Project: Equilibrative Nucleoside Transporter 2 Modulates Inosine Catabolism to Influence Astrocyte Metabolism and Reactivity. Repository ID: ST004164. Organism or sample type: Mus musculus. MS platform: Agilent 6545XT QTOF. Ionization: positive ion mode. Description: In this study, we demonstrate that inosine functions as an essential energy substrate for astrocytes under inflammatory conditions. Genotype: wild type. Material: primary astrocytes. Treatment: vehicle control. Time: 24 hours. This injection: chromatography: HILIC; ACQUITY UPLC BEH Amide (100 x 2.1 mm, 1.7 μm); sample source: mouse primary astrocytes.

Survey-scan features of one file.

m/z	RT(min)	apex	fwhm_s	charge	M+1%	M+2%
1247.371	7.64	4.2e2	2	-	-	-
724.360	7.64	4.0e2	3	-	-	-
425.362	7.64	3.9e2	55	-	-	-
1034.895	7.64	3.7e2	2	-	-	-
779.792	7.64	4.0e2	3	-	-	-
627.066	7.64	3.6e2	3	-	-	-
427.376	7.64	3.4e2	8	-	-	-
1008.898	7.64	3.2e2	2	-	-	-
552.397	7.64	3.2e2	3	-	-	-
85.065	7.65	2.3e2	5	-	-	-
109.064	7.66	4.1e2	8	-	-	-
779.430	7.67	5.1e2	7	-	-	-
144.102	7.67	2.8e2	2	-	-	-
128.070	7.68	4.4e2	46	-	-	-
119.087	7.68	3.4e2	6	-	-	-
107.086	7.68	3.2e2	7	-	-	-
101.060	7.68	4.4e2	47	-	-	-
447.344	7.68	2.9e2	13	-	-	-
84.045	7.68	2.7e2	2	-	-	-
250.987	7.71	3.8e2	16	-	-	-
147.169	7.72	3.2e2	15	-	-	-
830.755	7.73	6.3e2	3	3	94	-
711.933	7.73	4.7e2	3	-	-	-
712.649	7.73	6.6e2	3	-	-	-
123.117	7.73	2.8e2	5	-	-	-
712.362	7.74	1.1e3	4	-	-	-
712.506	7.74	1.1e3	4	-	-	-
712.076	7.74	1.0e3	4	-	-	-
830.587	7.74	5.6e2	4	3	132	-
623.193	7.74	4.3e2	3	2	82	-
996.702	7.74	3.6e2	2	-	-	-
623.443	7.75	4.6e2	3	-	-	-
112.076	7.75	3.5e2	7	-	-	-
139.095	7.75	2.8e2	5	-	-	-
143.118	7.75	2.7e2	4	-	-	-
152.070	7.76	3.5e2	9	-	-	-
123.055	7.76	3.5e2	4	-	-	-
172.181	7.76	2.9e2	8	-	-	-
623.567	7.76	2.7e2	2	-	-	-
125.071	7.77	4.8e2	14	-	-	-
206.653	7.78	6.1e2	15	-	-	-
429.239	7.78	2.3e2	6	-	-	-
128.070	7.79	4.0e2	10	-	-	-
79.054	7.80	4.5e2	25	-	-	-
195.122	7.80	3.7e2	31	-	-	-
121.040	7.81	2.7e2	5	-	-	-
128.126	7.82	5.4e2	13	-	-	-
337.141	7.82	3.1e2	3	-	-	-
107.086	7.82	2.8e2	4	-	-	-
124.085	7.82	2.5e2	5	-	-	-
156.139	7.83	3.9e2	12	-	-	-
99.099	7.83	4.5e2	32	-	-	-
200.094	7.85	8.2e2	3	-	-	-
123.055	7.88	3.7e2	3	-	-	-
101.060	7.88	4.3e2	15	-	-	-
194.117	7.90	1.0e3	373	-	-	-
111.044	7.92	3.9e2	3	-	-	-
108.044	7.92	3.4e2	4	-	-	-
320.873	7.92	3.1e2	9	-	-	-
136.062	7.93	4.8e2	87	-	-	-
112.076	7.94	3.6e2	15	-	-	-
223.045	7.94	2.7e2	6	-	-	-
119.087	7.95	3.3e2	23	-	-	-
111.080	7.96	5.7e2	19	-	-	-
124.086	7.96	2.6e2	4	-	-	-
413.265	7.98	2.7e2	6	-	-	-
109.064	8.00	5.0e2	8	-	-	-
953.189	8.01	6.4e2	19	-	-	-
137.097	8.01	3.3e2	8	-	-	-
955.188	8.02	7.8e2	19	-	-	-
195.138	8.02	3.7e2	11	-	-	-
143.118	8.02	2.4e2	4	-	-	-
781.519	8.03	7.5e2	26	-	-	-
156.961	8.03	3.3e2	3	-	-	-
955.075	8.04	8.7e2	21	-	-	-
857.872	8.04	3.8e2	14	-	-	-
659.750	8.04	3.5e2	6	-	-	-
182.081	8.04	3.4e2	26	-	-	-
84.045	8.04	3.1e2	5	-	-	-
716.476	8.05	4.5e2	12	-	-	-
952.187	8.06	6.5e2	28	-	-	-
1071.208	8.06	4.6e2	18	-	-	-
857.170	8.07	6.3e2	16	-	-	-
1071.334	8.07	6.2e2	22	-	-	-
954.741	8.07	5.1e2	19	-	-	-
235.060	8.07	3.3e2	8	-	-	-
952.967	8.08	1.2e3	24	-	-	-
1074.332	8.08	3.9e2	11	-	-	-
125.071	8.08	3.5e2	23	-	-	-
147.169	8.08	3.1e2	4	-	-	-
108.080	8.08	2.9e2	5	-	-	-
714.810	8.08	1.3e3	22	-	-	-
857.471	8.08	1.3e3	16	-	-	-
1071.586	8.08	7.2e2	22	-	-	-
1071.960	8.08	4.8e2	12	-	-	-
250.987	8.08	3.9e2	50	-	-	-
425.362	8.08	3.4e2	17	-	-	-
659.826	8.08	3.3e2	4	-	-	-
957.519	8.08	3.1e2	3	-	-	-
714.727	8.09	1.4e3	23	-	-	-
954.964	8.09	7.5e2	25	-	-	-
1074.080	8.09	3.7e2	2	-	-	-
153.091	8.09	3.3e2	6	-	-	-
952.299	8.10	1.3e3	21	-	-	-
1071.836	8.10	6.4e2	16	-	-	-
781.427	8.10	6.2e2	14	-	-	-
716.393	8.10	4.1e2	8	3	82	-
107.086	8.10	3.8e2	13	-	-	-
1224.524	8.10	3.6e2	15	-	-	-
391.283	8.10	3.2e2	5	-	-	-
857.571	8.11	1.1e3	18	-	-	-
714.895	8.11	9.9e2	18	-	-	-
779.975	8.11	8.9e2	16	-	-	-
780.066	8.11	6.3e2	17	-	-	-
121.040	8.11	2.7e2	9	-	-	-
955.298	8.12	5.8e2	22	-	-	-
781.791	8.12	5.6e2	26	-	-	-
1074.205	8.12	3.1e2	3	-	-	-
857.371	8.13	1.4e3	18	-	-	-
857.671	8.13	8.8e2	11	-	-	-
779.246	8.13	7.5e2	15	-	-	-
781.883	8.13	4.9e2	8	-	-	-
714.476	8.13	9.7e2	12	2	94	-
781.700	8.13	8.5e2	16	-	-	-
716.561	8.13	5.7e2	11	-	-	-
251.981	8.13	3.4e2	7	-	-	-
612.840	8.13	3.4e2	3	-	-	-
781.609	8.14	7.3e2	17	-	-	-
715.062	8.14	4.8e2	17	-	-	-
94.065	8.14	2.8e2	4	-	-	-
779.884	8.15	1.2e3	18	-	-	-
1071.710	8.15	7.0e2	24	-	-	-
954.852	8.15	5.9e2	20	-	-	-
857.771	8.15	5.3e2	19	-	-	-
859.570	8.15	4.3e2	17	-	-	-
1224.237	8.15	3.1e2	6	-	-	-
108.080	8.15	3.0e2	4	-	-	-
781.335	8.16	4.5e2	9	-	-	-
108.044	8.16	3.2e2	3	-	-	-
123.055	8.16	3.1e2	2	-	-	-
427.376	8.16	2.8e2	2	-	-	-
909.827	8.17	5.4e2	10	-	-	-
953.078	8.18	8.1e2	19	-	-	-
857.270	8.18	9.6e2	18	-	-	-
910.053	8.18	5.0e2	11	-	-	-
84.045	8.18	4.8e2	9	-	-	-
112.077	8.18	3.8e2	7	-	-	-
1023.558	8.18	3.4e2	5	-	-	-
195.138	8.18	3.2e2	4	-	-	-
819.049	8.19	6.9e2	5	-	-	-
910.164	8.19	5.5e2	8	-	-	-
818.946	8.19	4.2e2	7	-	-	-
819.246	8.19	3.5e2	4	-	-	-
156.961	8.19	3.3e2	4	-	-	-
165.054	8.19	3.0e2	9	-	-	-
1071.460	8.20	8.0e2	23	-	-	-
909.940	8.20	7.5e2	9	-	-	-
859.669	8.20	4.9e2	16	-	-	-
142.142	8.20	3.8e2	5	-	-	-
716.641	8.20	3.7e2	5	-	-	-
128.070	8.20	3.4e2	15	-	-	-
202.105	8.22	2.9e2	7	-	-	-
200.094	8.23	8.0e2	6	-	-	-
79.054	8.23	3.9e2	42	-	-	-
116.071	8.23	3.6e2	21	-	-	-
156.139	8.25	4.4e2	21	-	-	-
715.063	8.25	4.2e2	3	-	-	-
100.076	8.25	4.0e2	19	-	-	-
315.239	8.25	3.6e2	10	-	-	-
716.474	8.25	3.2e2	3	-	-	-
109.064	8.26	3.8e2	12	-	-	-
73.085	8.27	3.6e2	11	-	-	-
337.141	8.27	3.1e2	4	-	-	-
714.395	8.28	3.3e2	5	-	-	-
115.076	8.28	3.4e2	16	-	-	-
108.080	8.29	3.6e2	7	-	-	-
137.097	8.29	3.0e2	5	-	-	-
183.101	8.30	2.9e2	7	-	-	-
195.122	8.31	3.9e2	6	-	-	-
156.139	8.31	3.4e2	2	-	-	-
142.141	8.31	2.9e2	4	-	-	-
251.982	8.32	3.6e2	3	-	-	-
235.060	8.32	3.6e2	3	-	-	-
320.873	8.32	3.2e2	7	-	-	-
413.264	8.32	3.0e2	13	-	-	-
902.202	8.33	5.8e2	15	-	-	-
827.019	8.33	5.6e2	11	-	-	-
152.070	8.33	4.4e2	78	-	-	-
992.120	8.34	9.3e2	8	-	-	-
991.920	8.34	7.2e2	13	2	70	-
708.947	8.34	5.6e2	6	-	-	-
992.320	8.34	4.9e2	15	-	-	-
708.800	8.34	3.4e2	3	-	-	-
763.246	8.34	3.2e2	4	-	-	-
826.769	8.35	7.2e2	15	-	-	-
901.838	8.35	6.9e2	17	-	-	-
99.099	8.35	3.5e2	9	-	-	-
147.169	8.35	3.0e2	2	-	-	-
826.935	8.36	5.4e2	23	-	-	-
193.121	8.36	2.5e2	6	-	-	-
